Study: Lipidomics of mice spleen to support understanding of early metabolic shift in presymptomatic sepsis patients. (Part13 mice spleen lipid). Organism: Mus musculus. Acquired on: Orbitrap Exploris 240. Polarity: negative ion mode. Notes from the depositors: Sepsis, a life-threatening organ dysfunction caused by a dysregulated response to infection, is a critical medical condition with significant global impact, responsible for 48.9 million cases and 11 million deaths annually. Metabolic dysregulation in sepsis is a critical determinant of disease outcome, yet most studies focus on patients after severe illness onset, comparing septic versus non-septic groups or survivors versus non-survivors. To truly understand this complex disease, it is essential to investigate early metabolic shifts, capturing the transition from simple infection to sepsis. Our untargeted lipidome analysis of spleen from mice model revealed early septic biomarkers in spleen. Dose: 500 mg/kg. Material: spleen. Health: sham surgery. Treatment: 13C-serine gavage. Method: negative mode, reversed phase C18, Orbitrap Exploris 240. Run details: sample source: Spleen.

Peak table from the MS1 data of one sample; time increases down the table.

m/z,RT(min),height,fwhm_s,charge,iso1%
923.142,4.81,3.8e5,8,-,-
907.060,4.82,4.3e5,12,1,56
943.068,4.83,5.1e5,11,1,93
942.068,4.83,4.8e5,11,-,-
508.876,4.83,2.3e5,7,-,-
806.495,4.83,1.6e5,3,-,-
918.032,4.84,6.5e5,12,-,-
898.080,4.84,3.2e5,6,-,-
880.061,4.84,2.9e5,7,1,74
890.092,4.84,2.6e5,5,1,57
917.167,4.84,2.3e5,5,1,87
915.091,4.84,1.7e5,5,-,-
905.062,4.85,4.1e5,14,-,-
893.152,4.85,2.3e5,5,1,87
819.517,4.86,1.2e6,6,1,52
695.129,4.87,3.5e5,5,1,59
706.023,4.87,1.9e5,5,-,-
714.054,4.87,1.8e5,4,1,58
704.026,4.88,1.7e5,3,1,63
919.166,4.92,2.7e5,5,1,62
717.105,4.92,2.5e5,5,1,41
930.063,4.93,3.8e5,5,1,64
974.019,4.93,3.2e5,5,1,90
965.989,4.93,3.2e5,5,1,69
873.007,4.93,2.4e5,6,1,56
788.146,4.93,2.4e5,5,-,-
654.089,4.93,1.9e5,3,-,-
702.093,4.93,1.9e5,4,-,-
955.096,4.93,1.7e5,5,-,-
779.115,4.94,1.4e6,5,1,74
857.131,4.94,1.3e6,6,1,81
877.113,4.94,7.7e5,5,-,-
806.134,4.94,7.3e5,5,1,61
878.115,4.94,7.1e5,5,1,78
934.066,4.94,6.9e5,5,1,79
699.095,4.94,6.6e5,5,1,49
938.089,4.94,6.2e5,5,1,68
869.010,4.94,3.5e5,5,1,82
787.147,4.94,2.8e5,5,-,-
581.049,4.94,2.6e5,5,1,58
912.016,4.94,2.6e5,5,1,78
653.088,4.94,2.4e5,5,-,-
963.990,4.94,2.3e5,5,1,58
937.013,4.94,2.0e5,5,1,73
845.533,4.95,1.5e6,5,1,52
903.980,4.95,1.1e6,5,1,65
818.065,4.95,2.9e5,7,1,67
879.038,4.95,2.6e5,5,1,63
849.110,4.95,2.3e5,3,1,74
948.118,4.95,2.2e5,5,1,90
808.036,4.95,1.9e5,6,1,54
799.140,4.96,3.1e5,10,1,65
920.032,5.00,2.8e5,6,1,68
858.087,5.04,2.2e5,9,1,55
848.057,5.05,2.5e5,6,1,68
829.135,5.05,1.7e5,9,1,60
229.921,5.10,1.8e5,18,-,-
893.154,5.10,1.7e5,7,1,84
927.971,5.10,1.7e5,5,1,73
919.082,5.10,1.6e5,5,1,78
937.999,5.10,1.6e5,5,1,85
803.105,5.11,4.6e5,5,1,80
849.111,5.11,3.1e5,5,1,68
817.157,5.11,2.4e5,14,-,-
917.098,5.11,2.3e5,5,1,81
929.968,5.11,2.2e5,5,1,64
728.108,5.13,1.1e6,7,-,-
738.135,5.13,9.0e5,6,1,56
730.104,5.13,7.3e5,7,-,-
953.121,5.13,5.6e5,5,1,75
712.059,5.13,3.5e5,7,1,54
798.100,5.13,2.9e5,5,1,69
217.866,5.13,2.6e5,22,-,-
999.131,5.13,2.2e5,5,1,92
239.949,5.13,2.2e5,15,-,-
225.897,5.13,2.1e5,12,-,-
818.158,5.13,2.1e5,6,1,84
696.094,5.13,1.9e5,5,-,-
732.103,5.13,1.9e5,6,-,-
741.076,5.13,1.7e5,6,-,-
821.533,5.14,1.3e6,5,1,51
788.074,5.14,4.8e5,5,1,64
256.955,5.14,4.7e5,75,-,-
696.996,5.14,2.4e5,8,-,-
588.467,5.14,2.2e5,5,1,41
1068.116,5.14,1.7e5,5,1,86
778.044,5.14,1.7e5,5,1,47
769.147,5.15,4.0e5,5,1,61
653.181,5.15,2.2e5,5,1,66
720.079,5.15,2.0e5,8,-,-
689.156,5.15,1.7e5,5,1,64
461.116,5.16,3.7e5,7,1,44
745.113,5.16,3.6e5,7,1,70
731.104,5.16,3.6e5,7,-,-
756.005,5.16,3.1e5,7,1,45
709.181,5.16,2.7e5,6,1,48
754.008,5.16,2.6e5,7,1,75
662.083,5.16,2.5e5,6,-,-
502.138,5.16,1.9e5,22,-,-
703.031,5.16,1.6e5,7,-,-
792.071,5.16,1.5e5,6,1,68
667.135,5.17,9.9e5,7,1,57
764.037,5.17,6.9e5,6,1,57
729.109,5.17,6.6e5,7,-,-
695.994,5.17,5.0e5,8,-,-
623.168,5.17,3.1e5,5,1,48
774.066,5.17,2.9e5,7,1,63
925.044,5.17,2.3e5,6,-,-
261.892,5.17,2.1e5,20,-,-
209.834,5.17,1.6e5,18,-,-
686.060,5.17,1.5e5,7,1,57
722.082,5.17,1.5e5,6,-,-
409.311,5.18,1.4e6,5,1,33
671.099,5.18,1.1e6,5,1,62
905.112,5.18,4.6e5,5,-,-
693.997,5.18,4.3e5,8,1,51
914.008,5.18,4.1e5,5,1,77
859.131,5.18,3.2e5,5,1,64
907.114,5.18,3.1e5,5,1,56
579.161,5.18,2.8e5,5,1,54
881.518,5.18,2.7e5,5,1,48
493.242,5.18,2.6e5,70,-,-
926.046,5.18,2.5e5,7,1,59
924.045,5.18,2.3e5,5,-,-
727.032,5.18,1.6e5,8,1,59
769.502,5.19,3.1e5,6,1,55
697.992,5.19,2.4e5,8,1,47
702.030,5.19,2.0e5,7,-,-
257.819,5.20,2.0e5,20,-,-
996.095,5.20,1.7e5,5,1,83
207.837,5.22,4.3e5,20,-,-
838.011,5.25,6.8e5,5,1,74
755.115,5.25,4.8e5,5,1,60
774.038,5.25,2.7e5,3,1,74
829.115,5.26,4.4e5,4,1,58
829.980,5.26,3.2e5,4,1,60
848.040,5.26,2.7e5,3,1,49
827.982,5.26,2.6e5,3,1,63
905.976,5.28,3.1e5,6,-,-
570.846,5.28,2.8e5,8,-,-
891.010,5.29,5.1e5,5,1,72
866.007,5.29,4.7e5,5,1,76
901.038,5.29,3.1e5,7,1,87
835.110,5.29,1.6e5,5,-,-
203.087,5.30,9.0e5,6,-,-
815.141,5.30,7.0e5,5,1,76
802.121,5.30,7.0e5,7,1,63
744.226,5.30,4.3e5,5,-,-
928.014,5.30,2.8e5,7,1,91
227.495,5.30,2.0e5,5,-,-
201.071,5.30,2.0e5,5,-,-
835.032,5.31,1.0e6,5,1,43
833.035,5.31,8.1e5,6,1,80
831.112,5.31,7.4e5,7,-,-
876.037,5.31,6.5e5,5,1,78
653.088,5.31,6.2e5,5,1,67
744.051,5.31,4.3e5,6,1,65
203.074,5.31,3.8e5,3,-,-
939.044,5.31,2.7e5,5,-,-
938.041,5.31,2.6e5,5,-,-
828.153,5.31,2.4e5,7,-,-
903.115,5.32,3.4e5,7,1,57
818.066,5.32,2.4e5,16,1,58
903.981,5.32,2.0e5,7,-,-
365.884,5.32,1.6e5,11,-,-
946.020,5.32,1.6e5,7,-,-
745.549,5.33,3.6e5,7,1,50
839.506,5.33,2.0e5,5,-,-
886.062,5.34,2.2e5,4,-,-
730.178,5.34,2.2e5,11,-,-
808.037,5.34,2.1e5,12,-,-
907.537,5.36,1.6e5,3,-,-
810.035,5.37,2.0e5,20,-,-
806.497,5.38,8.9e5,7,1,59
729.177,5.38,3.1e5,19,-,-
898.559,5.39,6.4e5,7,1,59
934.081,5.39,1.9e5,5,1,68
799.140,5.40,2.4e5,26,-,-
949.160,5.40,1.7e5,6,-,-
924.056,5.41,2.6e5,7,1,72
827.226,5.41,2.1e5,5,1,52
1007.148,5.42,9.7e5,6,1,92
842.127,5.42,8.8e5,5,1,60
1030.047,5.42,8.2e5,6,1,64
956.151,5.42,7.5e5,6,1,86
1020.018,5.42,7.1e5,5,1,73
785.180,5.42,4.4e5,5,1,59
1038.077,5.42,2.6e5,7,1,68
846.156,5.42,2.4e5,5,1,73
830.104,5.42,2.0e5,6,-,-
877.148,5.42,2.0e5,6,1,69
939.161,5.42,1.8e5,5,1,71
803.105,5.43,1.2e6,5,1,72
1028.049,5.43,7.4e5,6,1,92
929.132,5.43,7.0e5,5,1,82
1018.020,5.43,5.4e5,5,1,85
1438.303,5.43,3.6e5,5,1,126
806.098,5.43,3.4e5,5,1,54
818.030,5.43,3.2e5,5,1,38
820.071,5.43,2.8e5,10,1,67
845.076,5.43,2.8e5,6,1,66
872.052,5.43,2.7e5,6,1,60
741.213,5.43,2.5e5,5,1,63
835.047,5.43,2.4e5,5,-,-
297.047,5.43,1.9e5,5,1,24
1419.376,5.43,1.8e5,5,1,99
882.079,5.43,1.7e5,3,1,81
883.058,5.46,1.8e5,6,-,-
885.054,5.47,2.1e5,29,-,-
884.052,5.48,2.4e5,10,-,-
871.548,5.51,3.1e5,6,1,56
925.506,5.53,2.3e5,6,-,-
892.083,5.54,4.7e5,8,-,-
894.084,5.54,4.5e5,10,1,55
901.038,5.54,3.5e5,5,1,78
902.113,5.54,3.2e5,6,1,78
731.176,5.54,1.8e5,14,-,-
987.476,5.54,1.5e5,6,1,44
202.079,5.55,1.2e6,6,-,-
789.144,5.55,6.2e5,5,1,73
832.513,5.55,5.8e5,6,1,53
876.038,5.55,4.2e5,5,1,70
203.087,5.55,3.9e5,5,-,-
835.032,5.55,2.9e5,5,1,73
891.008,5.55,2.7e5,6,1,70
886.059,5.55,2.5e5,9,1,53
811.128,5.55,2.3e5,5,1,75
802.122,5.55,1.7e5,5,-,-
939.044,5.55,1.6e5,5,1,71
798.529,5.56,5.0e5,6,1,35
815.139,5.56,3.6e5,5,1,76
833.035,5.56,3.2e5,5,-,-
831.112,5.56,2.9e5,5,-,-
928.014,5.56,2.7e5,5,1,78
905.977,5.56,1.6e5,5,1,45
671.099,5.56,1.6e5,5,1,69
834.037,5.57,2.9e5,5,-,-
866.008,5.57,2.2e5,5,1,79
205.840,5.62,4.1e5,46,-,-
882.058,5.66,1.6e5,15,-,-
1020.018,5.67,7.9e5,8,1,72
1018.020,5.67,5.8e5,8,1,90
1066.024,5.67,1.9e5,5,1,64
764.029,5.67,1.6e5,7,1,50
1039.078,5.68,6.8e5,6,1,79
1038.077,5.68,6.4e5,7,-,-
956.153,5.68,6.3e5,6,1,85
929.133,5.68,4.2e5,9,1,87
849.110,5.68,2.3e5,7,1,74
255.822,5.68,2.0e5,33,-,-
1055.129,5.68,1.8e5,7,1,79
229.874,5.68,1.7e5,44,-,-
1007.148,5.69,8.9e5,8,1,88
341.049,5.69,2.6e5,54,1,12
755.133,5.69,1.8e5,6,1,55
299.002,5.70,2.3e5,49,-,-
219.845,5.72,7.2e5,46,-,-
221.842,5.72,4.6e5,47,-,-
951.522,5.72,1.9e5,7,1,60
261.892,5.72,1.9e5,39,-,-
257.819,5.72,1.9e5,34,-,-
833.517,5.73,2.9e5,6,1,46
502.138,5.73,1.6e5,44,-,-
860.111,5.74,4.1e5,5,-,-
779.115,5.74,3.5e5,5,1,74
760.492,5.74,2.6e5,7,1,46
884.055,5.74,2.0e5,20,-,-
806.138,5.74,1.5e5,4,-,-
829.115,5.75,1.4e6,6,1,73
782.497,5.75,1.2e6,7,1,52
848.039,5.75,8.8e5,6,1,69
857.131,5.75,8.0e5,5,1,69
789.144,5.75,6.8e5,5,1,60
821.533,5.75,4.7e5,7,1,57
881.030,5.75,2.7e5,6,1,51
797.533,5.75,2.0e5,7,-,-
840.009,5.76,1.1e6,7,1,57
838.011,5.76,9.6e5,7,1,63
824.544,5.76,7.7e5,8,1,50
870.001,5.76,4.0e5,7,1,61
810.507,5.76,3.9e5,7,1,62
937.998,5.76,3.1e5,5,1,69
858.069,5.76,2.7e5,5,1,35
801.119,5.76,1.8e5,5,-,-
948.024,5.76,1.8e5,5,1,76
863.162,5.77,1.0e6,6,1,75
817.158,5.77,5.5e5,5,1,74
210.950,5.77,5.1e5,47,-,-
952.051,5.77,4.9e5,6,1,83
979.130,5.77,3.5e5,5,1,71
746.118,5.77,3.4e5,4,-,-
747.115,5.77,3.3e5,5,1,45
829.980,5.77,2.5e5,7,1,64
919.074,5.77,2.4e5,6,1,93
853.135,5.77,2.1e5,5,1,70
880.152,5.77,1.9e5,6,1,61
655.067,5.77,1.9e5,5,-,-
827.982,5.77,1.7e5,7,1,57
962.080,5.77,1.7e5,6,1,84
874.559,5.78,1.1e6,10,1,57
944.020,5.78,4.3e5,5,1,61
774.529,5.78,4.3e5,9,1,51
215.868,5.78,3.0e5,47,-,-
727.107,5.78,2.8e5,5,1,63
942.024,5.78,2.7e5,5,-,-
943.024,5.78,2.7e5,5,-,-
990.027,5.78,2.0e5,6,1,70
988.028,5.78,1.6e5,5,1,70
935.125,5.82,2.5e5,8,1,62
952.139,5.82,1.9e5,8,-,-
1038.077,5.84,9.0e5,7,1,85
956.151,5.84,8.4e5,7,1,84
929.132,5.84,8.3e5,7,1,90
877.146,5.84,2.0e5,5,1,65
966.157,5.84,1.6e5,7,1,71
965.156,5.84,1.5e5,6,-,-
1018.020,5.85,1.4e6,6,1,92
1007.148,5.85,1.4e6,8,1,84
931.130,5.85,9.2e5,7,1,59
849.111,5.85,4.1e5,6,1,71
985.049,5.85,2.0e5,5,1,61
1066.026,5.85,1.9e5,6,1,61
983.051,5.85,1.6e5,7,1,98
788.073,5.88,1.2e6,6,1,68
733.549,5.88,3.0e5,7,1,40
798.101,5.88,2.8e5,5,1,66
741.154,5.88,1.9e5,5,1,64
776.048,5.88,1.5e5,6,1,62
782.040,5.89,8.7e5,6,1,50
770.013,5.89,8.1e5,5,1,52
768.016,5.89,6.1e5,5,1,58
801.051,5.89,1.7e5,5,1,58
883.057,5.89,1.5e5,5,-,-
859.533,5.92,4.3e5,7,1,53
808.513,5.93,6.0e5,9,1,48
909.549,5.93,1.8e5,7,1,62
939.161,5.95,4.9e5,7,1,91
758.497,5.95,3.4e5,7,-,-
930.015,5.96,2.1e5,7,1,53
249.978,5.97,6.9e5,4,-,-
235.926,5.97,5.5e5,7,-,-
903.116,5.97,4.2e5,4,1,77
892.085,5.97,4.0e5,11,1,78
876.038,5.97,3.8e5,6,-,-
877.040,5.97,3.7e5,7,-,-
221.025,5.97,3.6e5,46,-,-
352.853,5.97,3.5e5,4,-,-
239.950,5.97,3.0e5,3,-,-
225.897,5.97,3.0e5,5,-,-
902.113,5.97,2.9e5,5,-,-
914.008,5.97,2.5e5,6,-,-
896.082,5.97,2.5e5,4,1,34
901.039,5.97,2.4e5,6,-,-
905.050,5.97,2.1e5,4,-,-
482.811,5.97,2.1e5,4,-,-
903.036,5.97,1.8e5,6,-,-
949.020,5.97,1.8e5,5,-,-
948.020,5.97,1.7e5,7,-,-
947.019,5.97,1.6e5,6,-,-
907.055,5.97,1.6e5,7,-,-
946.019,5.97,1.6e5,5,-,-
831.112,5.98,4.2e5,7,1,67
1488.287,5.98,3.6e5,5,1,139
873.564,5.98,3.0e5,6,-,-
815.139,5.98,2.9e5,7,1,82
833.035,5.98,1.7e5,7,1,80
759.501,5.98,1.5e5,7,-,-
909.091,5.98,1.5e5,7,1,75
891.009,5.99,4.8e5,6,1,66
905.978,5.99,4.1e5,6,1,84
866.008,5.99,3.7e5,6,1,72
874.160,5.99,2.9e5,11,-,-
802.122,5.99,2.8e5,8,-,-
671.099,5.99,2.6e5,7,1,58
1487.286,5.99,2.1e5,5,-,-
916.006,5.99,2.1e5,7,1,71
800.544,6.00,8.8e5,7,1,53
903.980,6.00,3.1e5,6,1,72
229.920,6.00,2.2e5,39,-,-
928.015,6.00,2.2e5,7,1,69
938.044,6.00,1.8e5,4,1,57
824.068,6.00,1.8e5,7,1,59
902.038,6.00,1.6e5,6,-,-
915.010,6.00,1.5e5,7,-,-
209.834,6.04,1.5e5,44,-,-
1069.097,6.05,1.7e5,5,1,84
846.011,6.07,8.6e5,3,1,47
874.100,6.07,6.2e5,4,1,67
844.014,6.07,5.4e5,4,1,85
888.151,6.07,1.6e5,3,-,-
817.151,6.08,5.4e5,3,1,58
878.125,6.08,4.2e5,3,1,73
786.507,6.09,1.4e6,10,1,56
918.547,6.09,3.7e5,7,-,-
828.561,6.10,3.4e5,5,1,57
372.901,6.10,2.8e5,79,-,-
840.531,6.10,1.6e5,4,-,-
1016.086,6.11,5.1e5,5,-,-
773.204,6.11,3.7e5,5,1,61
980.516,6.11,2.9e5,6,-,-
